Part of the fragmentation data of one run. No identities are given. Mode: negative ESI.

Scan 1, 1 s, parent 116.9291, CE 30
(116.929,100)
(99.926,2)
(73.030,1)

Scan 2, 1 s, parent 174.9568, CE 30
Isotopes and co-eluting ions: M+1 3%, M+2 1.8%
(146.962,100)
(44.998,21)
(174.957,9)
(118.967,9)
(130.060,5)
(112.049,5)
(156.944,5)
(155.947,5)
(130.023,2)
(86.033,2)
(129.056,1)
(111.046,1)
(59.014,1)

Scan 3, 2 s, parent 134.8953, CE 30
(134.895,100)
(108.967,3)

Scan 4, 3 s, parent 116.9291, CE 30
(59.014,100)
(100.927,53)
(100.545,41)
(57.320,40)
(87.952,37)
(79.612,33)

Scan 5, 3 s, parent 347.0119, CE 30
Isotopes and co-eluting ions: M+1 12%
(173.047,100)
(317.904,50)
(268.038,45)
(64.927,43)

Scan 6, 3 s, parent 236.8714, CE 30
(236.872,100)
(116.929,3)
(176.713,2)
(53.242,2)
(54.855,2)

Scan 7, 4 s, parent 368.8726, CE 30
(116.929,100)
(224.468,72)
(176.571,65)

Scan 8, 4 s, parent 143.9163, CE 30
(99.926,100)
(143.916,31)
(100.078,4)
(71.014,4)
(99.010,3)

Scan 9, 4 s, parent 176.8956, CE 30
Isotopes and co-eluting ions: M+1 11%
(176.896,100)
(146.962,21)
(147.966,19)
(123.689,7)
(83.318,7)
(79.510,6)
(41.078,6)

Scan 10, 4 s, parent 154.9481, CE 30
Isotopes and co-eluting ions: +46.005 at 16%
(154.948,100)
(111.020,35)
(49.473,29)
(48.836,26)
(76.827,25)
(149.322,25)
(147.688,24)
(126.708,22)

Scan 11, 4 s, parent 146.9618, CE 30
(118.967,100)
(44.998,35)
(101.085,35)
(109.127,33)

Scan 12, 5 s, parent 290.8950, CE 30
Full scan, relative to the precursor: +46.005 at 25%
(174.957,100)
(247.025,75)
(166.981,57)
(81.035,42)

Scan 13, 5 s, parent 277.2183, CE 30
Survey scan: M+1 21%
(277.219,100)
(88.351,30)
(96.051,26)
(233.395,26)
(75.163,25)
(55.291,24)
(59.909,24)

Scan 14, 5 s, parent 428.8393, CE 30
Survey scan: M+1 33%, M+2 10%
(116.929,100)
(194.906,11)
(187.857,6)

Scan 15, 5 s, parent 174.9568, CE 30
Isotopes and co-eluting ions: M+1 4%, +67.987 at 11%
(146.962,100)
(44.998,25)
(174.957,7)
(118.967,7)
(130.060,5)
(155.948,5)
(156.945,5)
(112.050,4)
(49.036,3)

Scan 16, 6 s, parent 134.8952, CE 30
(134.895,100)
(79.333,3)
(48.948,3)
(61.226,3)

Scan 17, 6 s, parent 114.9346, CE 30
(114.935,100)
(109.266,3)
(55.466,3)
(80.910,3)
(76.865,3)
(93.842,3)

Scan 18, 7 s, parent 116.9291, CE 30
(116.929,100)
(99.926,2)
(73.030,1)

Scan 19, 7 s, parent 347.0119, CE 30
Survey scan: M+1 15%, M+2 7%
(112.747,100)
(63.403,95)
(136.125,86)
(153.790,84)

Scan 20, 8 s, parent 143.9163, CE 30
(99.926,100)
(143.917,33)

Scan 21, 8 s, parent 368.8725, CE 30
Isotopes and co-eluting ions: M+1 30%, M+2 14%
(51.182,100)
(51.612,99)
(149.158,98)
(55.701,96)
(197.478,93)

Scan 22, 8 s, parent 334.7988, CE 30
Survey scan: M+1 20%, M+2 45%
(334.802,100)
(316.788,35)
(157.183,32)
(72.922,29)

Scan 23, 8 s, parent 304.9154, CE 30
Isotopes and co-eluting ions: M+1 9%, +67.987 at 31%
(174.957,100)
(146.962,27)
(65.254,3)
(59.296,2)
(268.422,2)
(87.243,2)

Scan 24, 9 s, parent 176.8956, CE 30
(176.896,100)
(99.570,24)
(75.825,18)
(53.097,17)

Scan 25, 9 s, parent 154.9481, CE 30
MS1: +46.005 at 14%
(154.948,100)
(111.021,40)
(138.989,24)
(107.098,24)

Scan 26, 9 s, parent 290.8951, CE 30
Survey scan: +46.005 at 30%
(66.699,100)
(75.594,96)
(92.564,95)
(79.574,90)

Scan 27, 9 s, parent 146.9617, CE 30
(118.967,100)
(44.998,77)
(61.580,48)
(73.958,44)
(45.101,42)

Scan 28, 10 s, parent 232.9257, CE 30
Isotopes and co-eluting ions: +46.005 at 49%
(232.927,100)
(214.915,49)
(170.834,30)
(87.490,27)

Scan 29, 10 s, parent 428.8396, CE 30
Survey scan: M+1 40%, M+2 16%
(116.929,100)
(62.443,23)
(115.194,21)
(178.488,21)
(327.288,21)
(164.274,21)
(164.025,21)
(70.278,20)
(402.593,19)
(51.586,19)
(78.856,19)

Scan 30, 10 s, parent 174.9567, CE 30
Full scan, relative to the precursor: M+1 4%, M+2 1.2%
(146.962,100)
(44.998,23)
(118.967,9)
(174.957,9)
(130.060,6)
(156.945,5)
(112.048,4)
(111.046,4)
(160.030,3)
(155.949,3)
(51.897,3)
(125.894,3)
(170.910,3)

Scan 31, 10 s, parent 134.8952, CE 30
(134.895,100)
(84.016,3)

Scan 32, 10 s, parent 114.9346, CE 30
(114.935,100)
(71.014,3)
(67.061,3)
(85.047,3)

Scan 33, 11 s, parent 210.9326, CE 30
(80.306,100)
(55.997,85)
(127.742,83)
(167.574,79)

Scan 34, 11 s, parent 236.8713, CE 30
(236.871,100)
(87.744,14)
(169.645,13)
(68.633,13)
(104.225,12)
(97.836,12)
(53.203,12)
(108.018,12)

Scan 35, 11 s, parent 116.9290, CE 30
(116.929,100)
(99.926,2)
(73.030,1)

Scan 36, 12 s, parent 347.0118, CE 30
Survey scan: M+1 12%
(125.577,100)
(118.466,89)
(183.060,82)
(280.915,82)
(68.555,80)

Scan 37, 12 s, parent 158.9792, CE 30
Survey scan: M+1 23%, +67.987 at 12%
(130.984,100)
(114.990,27)
(131.174,21)

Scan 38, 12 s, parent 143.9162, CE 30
(99.926,100)
(143.917,17)
(72.062,10)
(42.950,9)

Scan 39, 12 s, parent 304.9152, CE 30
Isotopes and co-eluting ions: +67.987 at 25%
(174.957,100)
(146.962,33)
(248.927,4)
(62.514,3)
(94.732,3)
(51.651,2)

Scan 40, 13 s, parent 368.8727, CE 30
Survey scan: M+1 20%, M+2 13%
(364.751,100)
(84.979,87)
(205.012,81)
(211.115,76)
(242.277,72)

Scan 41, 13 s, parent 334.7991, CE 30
(334.800,100)
(316.790,43)
(161.790,27)
(189.800,27)
(62.219,25)

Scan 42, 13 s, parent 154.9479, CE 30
(154.948,100)
(111.020,42)
(131.057,20)
(74.853,18)
(80.126,17)
(69.564,17)

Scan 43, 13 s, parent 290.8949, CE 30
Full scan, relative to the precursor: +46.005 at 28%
(146.361,100)
(91.627,92)
(189.898,79)

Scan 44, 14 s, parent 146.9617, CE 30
(118.967,100)
(44.998,52)
(102.080,35)
(43.911,26)

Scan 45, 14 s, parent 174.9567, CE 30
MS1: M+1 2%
(146.962,100)
(44.999,25)
(174.957,12)
(118.967,12)
(155.948,7)
(156.945,7)
(130.060,7)
(165.156,4)
(73.092,3)

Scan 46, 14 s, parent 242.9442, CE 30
(174.956,100)
(139.084,85)
(224.862,84)
(225.151,78)
(109.054,64)
(87.933,62)

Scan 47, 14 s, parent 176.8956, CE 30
(176.897,100)
(91.371,62)
(53.560,57)
(156.880,52)
(43.644,51)

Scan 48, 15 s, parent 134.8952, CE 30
(134.895,100)
(129.119,4)
(54.936,3)

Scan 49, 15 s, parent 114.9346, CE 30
(114.935,100)
(71.014,3)

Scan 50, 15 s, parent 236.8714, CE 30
(236.872,100)
(175.707,15)
(92.487,15)
(183.764,14)
(148.164,14)
(67.452,13)
(61.507,12)

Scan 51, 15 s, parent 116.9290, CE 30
(116.929,100)
(99.926,2)
(73.030,1)

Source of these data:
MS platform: Thermo Orbitrap Exploris 120
This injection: method: negative ion mode; group: psychrophile; strain: isolate A40; material: sterilized milk culture; treatment: psychrophilic isolate inoculated, 6.5 C for 10 days; chromatography: Reversed phase; ACQUITY UPLC HSS T3 (150 x 2.1mm,1.8um)
Project: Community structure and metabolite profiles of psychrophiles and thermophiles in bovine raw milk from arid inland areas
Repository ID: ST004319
